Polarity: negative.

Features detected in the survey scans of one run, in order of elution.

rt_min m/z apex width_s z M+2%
14.75 670.588 8.6e0 4 - -
14.76 325.180 3.3e1 4 - -
14.76 184.861 9.1e0 4 - -
14.76 701.505 8.1e0 5 - -
14.76 903.687 4.6e1 3 - -
14.76 134.871 2.6e1 5 - -
14.77 197.809 2.2e1 11 - -
14.77 943.629 9.1e0 4 - -
14.77 785.437 7.1e0 4 - -
14.79 711.489 2.8e1 13 - -
14.79 697.484 2.7e1 4 - -
14.79 178.865 2.2e1 3 - -
14.80 184.857 1.4e1 4 - -
14.80 127.868 1.0e1 5 - -
14.80 890.674 9.1e0 4 - -
14.81 889.706 3.6e1 4 - -
14.81 163.865 1.2e1 7 - -
14.82 199.847 3.0e1 6 - -
14.82 572.428 2.0e1 9 - -
14.82 264.176 9.2e0 8 - -
14.82 465.343 2.1e1 3 - -
14.82 159.871 1.6e1 17 - -
14.82 349.242 1.3e1 4 - -
14.83 199.854 2.2e1 4 - -
14.85 697.493 2.6e1 5 - -
14.85 182.864 1.7e1 5 - -
14.85 321.218 1.3e1 3 - -
14.86 293.176 3.8e1 5 - -
14.86 670.509 2.4e1 9 - -
14.87 117.924 3.0e1 11 - -
14.87 713.506 1.9e1 6 - -
14.87 180.858 1.7e1 3 - -
14.88 485.286 5.7e1 4 - -
14.88 683.514 3.1e1 3 - -
14.88 270.863 8.1e0 9 - -
14.89 494.109 1.9e1 5 - -
14.89 407.262 1.5e1 4 - -
14.89 471.336 9.5e0 5 - -
14.90 916.684 1.7e1 3 - -
14.90 725.541 1.1e1 4 - -
14.90 339.194 1.0e1 4 - -
14.91 135.895 9.3e0 8 - -
14.92 465.335 2.8e1 4 - -
14.92 178.865 2.0e1 7 - -
14.92 486.278 1.3e1 5 - -
14.92 146.935 9.1e0 4 - -
14.93 451.339 3.8e1 6 - -
14.93 395.270 1.2e1 3 - -
14.95 182.860 1.9e1 4 - -
14.95 113.929 1.6e1 6 - -
14.95 127.872 1.3e1 3 - -
14.96 481.329 3.1e1 5 - -
14.96 711.502 2.9e1 10 - -
14.98 437.341 2.8e1 10 - -
14.98 208.823 1.6e1 5 - -
14.98 321.207 1.6e1 4 - -
14.98 889.705 3.3e1 3 - -
14.98 197.813 3.0e1 6 - -
14.98 195.807 2.9e1 6 - -
14.98 160.843 2.8e1 11 - -
14.98 199.800 1.4e1 4 - -
14.99 180.856 2.0e1 8 - -
15.00 176.829 2.2e1 5 - -
15.00 352.284 1.4e1 3 - -
15.00 469.332 8.1e0 4 - -
15.01 683.519 3.5e1 3 - -
15.01 486.313 1.3e1 5 - -
15.03 485.286 6.5e1 5 - -
15.03 182.865 2.1e1 4 - -
15.03 299.261 1.0e1 6 - -
15.04 138.867 2.5e1 4 - -
15.04 200.856 2.5e1 7 - -
15.04 321.217 1.8e1 3 - -
15.04 713.199 1.5e1 6 - -
15.04 479.329 1.2e1 8 - -
15.05 889.692 4.4e1 7 - -
15.05 486.289 2.1e1 5 - -
15.06 197.808 3.2e1 4 - -
15.06 101.932 1.9e1 6 - -
15.08 318.748 1.8e1 5 - -
15.08 627.432 1.7e1 5 - -
15.08 957.604 1.6e1 9 - -
15.08 905.715 1.1e1 5 - -
15.08 241.783 7.1e0 4 - -
15.09 352.280 2.3e1 6 - -
15.09 308.747 1.8e1 7 - -
15.09 183.856 1.4e1 6 - -
15.09 164.843 1.1e1 6 - -
15.10 915.671 3.5e1 15 - -
15.10 184.864 1.4e1 5 - -
15.10 264.157 1.4e1 5 - -
15.10 120.899 1.1e1 5 - -
15.11 114.937 2.0e1 4 - -
15.11 199.804 2.0e1 5 - -
15.11 437.331 2.0e1 7 - -
15.12 325.183 3.7e1 44 - -
15.12 210.823 1.7e1 11 - -
15.12 164.835 1.6e1 5 - -
15.12 571.378 8.8e0 6 - -
15.13 685.510 1.9e1 5 - -
15.13 163.868 1.2e1 6 - -
15.14 669.498 4.8e1 4 - -
15.14 641.415 3.5e1 5 - -
15.14 916.693 2.6e1 4 - -
15.14 178.865 2.2e1 6 - -
15.14 965.605 1.1e1 5 - -
15.15 670.494 2.9e1 3 - -
15.15 102.941 2.7e1 3 - -
15.15 713.175 1.8e1 4 - -
15.15 457.309 1.7e1 10 - -
15.15 493.322 1.4e1 4 - -
15.15 492.104 2.7e1 5 - -
15.16 263.165 6.4e1 24 - -
15.16 904.693 3.5e1 11 - -
15.16 195.814 2.7e1 10 - -
15.16 114.935 2.6e1 11 - -
15.16 112.988 2.5e1 14 - -
15.16 933.674 1.2e1 4 - -
15.17 713.516 2.5e1 7 - -
15.17 127.873 1.6e1 3 - -
15.17 125.879 1.1e1 6 - -
15.18 889.704 6.0e1 7 - -
15.18 919.687 1.5e1 4 - -
15.19 929.718 2.4e1 7 - -
15.19 900.691 1.6e1 4 - -
15.19 483.329 1.2e1 4 - -
15.20 917.684 2.0e1 5 - -
15.20 890.692 1.8e1 5 - -
15.20 219.840 1.6e1 7 - -
15.20 206.825 1.6e1 6 - -
15.21 138.872 3.0e1 5 - -
15.21 439.253 2.4e1 5 - -
15.21 161.867 1.9e1 11 - -
15.21 925.224 1.6e1 8 - -
15.21 294.179 9.1e0 4 - -
15.22 176.830 2.0e1 3 - -
15.22 979.581 1.9e1 4 - -
15.22 144.920 1.8e1 5 - -
15.22 118.925 1.7e1 5 - -
15.23 208.825 2.4e1 4 - -
15.24 117.926 6.2e1 26 - -
15.25 101.928 2.2e1 9 - -
15.26 492.111 3.6e1 20 - -
15.26 113.928 2.1e1 4 - -
15.26 1029.557 1.9e1 4 - -
15.26 411.276 1.4e1 5 - -
15.26 180.865 1.4e1 7 - -
15.27 162.841 3.3e1 10 - -
15.27 930.675 2.3e1 4 - -
15.27 801.581 8.8e0 4 - -
15.28 684.518 4.1e1 5 - -
15.28 425.275 2.4e1 3 - -
15.29 168.836 6.6e1 24 - -
15.29 685.510 3.0e1 6 - -
15.29 216.850 2.5e1 6 - -
15.29 153.869 1.1e1 7 - -
15.30 200.853 3.2e1 3 - -
15.30 871.677 1.4e1 2 - -
15.31 889.702 6.6e1 3 - -
15.31 899.691 2.2e1 4 - -
15.31 486.280 2.1e1 6 - -
15.31 993.699 1.1e1 5 - -
15.31 916.699 3.2e1 7 - -
15.31 714.491 1.6e1 2 - -
15.31 656.535 1.2e1 4 - -
15.32 492.102 4.7e1 4 - -
15.32 671.495 2.1e1 6 - -
15.33 485.282 5.7e1 9 - -
15.33 697.481 4.2e1 5 - -
15.33 457.316 3.5e1 4 - -
15.33 437.338 3.2e1 6 - -
15.33 641.427 2.3e1 3 - -
15.33 486.292 2.2e1 5 - -
15.33 164.839 1.5e1 7 - -
15.34 293.179 4.2e1 10 - -
15.34 930.739 2.5e1 4 - -
15.34 839.388 1.3e1 5 - -
15.35 572.426 2.9e1 9 - -
15.35 210.826 1.9e1 5 - -
15.35 241.798 1.2e1 6 - -
15.37 199.851 4.3e1 22 - -
15.37 144.920 1.9e1 6 - -
15.37 396.259 1.5e1 6 - -
15.37 249.148 1.4e1 7 - -
15.37 904.691 5.0e1 8 - -
15.37 695.533 1.9e1 6 - -
15.38 1014.551 1.8e1 4 - -
15.39 457.321 4.9e1 6 - -
15.40 208.827 2.7e1 9 - -
15.40 113.925 2.7e1 16 - -
15.40 321.215 1.9e1 4 - -
15.41 699.501 3.3e1 6 - -
15.41 160.843 3.1e1 18 - -
15.41 496.107 2.8e1 4 - -
15.41 924.644 1.1e1 5 - -
15.42 406.273 6.2e1 35 - -
15.42 465.330 5.5e1 3 - -
15.42 572.434 3.5e1 4 - -
15.42 308.739 1.9e1 6 - -
15.42 668.498 1.5e1 4 - -
